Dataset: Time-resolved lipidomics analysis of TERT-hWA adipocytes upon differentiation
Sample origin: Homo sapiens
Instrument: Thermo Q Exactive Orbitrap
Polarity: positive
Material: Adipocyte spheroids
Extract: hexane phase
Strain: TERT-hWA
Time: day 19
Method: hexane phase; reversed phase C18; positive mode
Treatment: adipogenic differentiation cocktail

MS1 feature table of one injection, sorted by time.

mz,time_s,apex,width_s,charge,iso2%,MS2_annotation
780.709,1134,6.2e5,21,1,15,TG 45:1; C48H90O6 [M+NH4]+
335.126,1134,4.9e5,38,1,-,
785.664,1134,4.1e5,16,1,-,
569.434,1134,4.1e5,32,1,-,
901.726,1142,2.0e6,13,1,21,
917.700,1142,5.8e5,16,1,-,
896.770,1145,5.9e6,13,1,29,
875.710,1145,2.0e6,16,1,24,
891.684,1145,4.9e5,29,1,-,
925.804,1145,3.0e5,13,1,-,
851.709,1147,2.3e7,13,1,17,C53H96O6 [M+Na]+
870.754,1147,8.4e6,16,1,-,
874.784,1147,7.7e6,13,1,-,
867.683,1147,4.6e6,13,1,21,
930.848,1147,1.3e6,13,1,23,
846.839,1147,8.6e5,11,-,-,
860.768,1147,7.5e5,16,-,-,TG 51:3; C54H98O6 [M+NH4]+
919.697,1147,7.2e5,16,1,21,
916.833,1147,6.7e5,13,1,23,
846.822,1147,6.7e5,11,-,-,
902.816,1147,5.7e5,13,1,-,
888.803,1147,4.5e5,13,1,-,
846.754,1150,1.2e8,16,1,20,TG 50:3; C53H96O6 [M+NH4]+
575.503,1150,4.0e5,19,1,-,
846.687,1153,5.8e5,19,-,-,
876.796,1155,1.6e6,30,1,-,
922.782,1155,6.0e5,21,1,-,C59H104NO6+
820.739,1158,6.3e8,16,1,17,TG 48:2; C51H94O6 [M+NH4]+
825.693,1158,3.3e7,22,1,16,
841.667,1158,4.6e6,24,1,19,
904.831,1158,3.6e6,19,1,20,
549.488,1158,3.1e6,16,1,8,C35H66O5 [M+H-H2O]+
893.680,1158,2.7e6,16,1,17,
890.818,1158,1.9e6,19,1,19,
547.472,1158,1.9e6,16,1,-,C35H63O4+
862.784,1158,9.8e5,46,1,-,
803.712,1158,7.9e5,14,1,30,C51H94O6 [M+H]+
883.654,1158,7.4e5,16,1,47,
961.664,1158,6.6e5,16,1,-,
354.285,1158,5.7e5,772,1,-,C17H40NO6+
1029.659,1158,5.4e5,19,1,-,
821.001,1158,5.2e5,22,-,-,
936.818,1158,3.6e5,19,1,-,
910.667,1158,3.2e5,24,1,-,
872.769,1161,6.6e6,38,1,-,
820.804,1161,1.4e6,24,-,-,
820.473,1161,3.3e5,13,-,-,
794.801,1163,8.6e5,19,1,-,
361.222,1163,3.4e5,250,-,-,
794.724,1166,1.8e8,16,1,15,
521.457,1166,1.0e6,19,1,-,C33H62O5 [M+H-H2O]+
523.473,1166,6.3e5,16,1,-,
795.667,1166,5.9e5,11,-,-,
878.816,1169,1.5e6,19,1,17,
864.802,1169,7.6e5,19,1,23,
867.669,1169,6.3e5,11,-,-,
799.679,1172,1.4e7,22,1,16,
795.789,1172,3.7e5,11,-,-,
768.708,1174,1.5e7,14,1,13,
815.653,1174,2.2e6,27,1,21,
773.664,1177,2.3e6,19,1,14,
853.717,1177,8.9e5,27,-,-,
789.637,1177,3.8e5,19,1,23,
860.769,1180,1.7e6,16,1,-,TG 51:3; C54H98O6 [M+NH4]+
867.685,1180,1.1e6,22,1,24,
922.786,1182,1.5e6,13,1,-,
865.725,1182,3.7e5,30,1,-,
927.741,1185,5.4e5,16,1,-,
834.755,1190,6.4e6,16,1,18,TG 49:2; C52H96O6 [M+NH4]+
839.710,1190,2.6e6,16,1,16,
903.741,1190,1.1e6,32,1,-,
855.684,1190,6.3e5,19,1,21,
919.716,1190,3.3e5,27,1,-,
556.860,1190,3.2e5,51,-,-,
498.902,1193,6.6e5,51,1,-,
896.769,1193,6.3e5,16,1,-,C57H98O6 [M+NH4]+
324.217,1193,3.5e5,43,1,-,
413.266,1196,1.5e6,35,1,4,
430.914,1196,1.0e6,54,-,-,
301.141,1196,1.0e6,35,1,-,
352.897,1196,5.9e5,48,-,-,
420.885,1196,5.8e5,46,-,-,
893.701,1196,4.3e5,24,-,-,
901.726,1196,3.5e5,16,1,-,
383.204,1196,3.2e5,43,1,-,
808.740,1198,2.7e6,19,1,17,
877.726,1198,1.5e6,32,1,-,
813.695,1198,1.3e6,13,1,14,
436.342,1198,5.5e5,40,1,-,C26H46NO4+
488.873,1198,4.6e5,43,-,-,
335.125,1198,4.1e5,38,1,-,
929.756,1204,8.6e5,13,1,20,C59H102NaO6+
879.740,1207,1.3e7,13,1,19,
895.714,1207,3.0e6,13,1,24,
924.801,1207,2.4e6,16,1,-,TG 56:6; C59H102O6 [M+NH4]+
874.785,1209,4.7e7,19,1,-,
902.816,1209,3.1e6,16,1,-,C57H104O6 [M+NH4]+
958.880,1209,6.0e5,16,1,24,
888.800,1209,4.2e5,16,-,-,
947.728,1209,3.6e5,16,1,-,
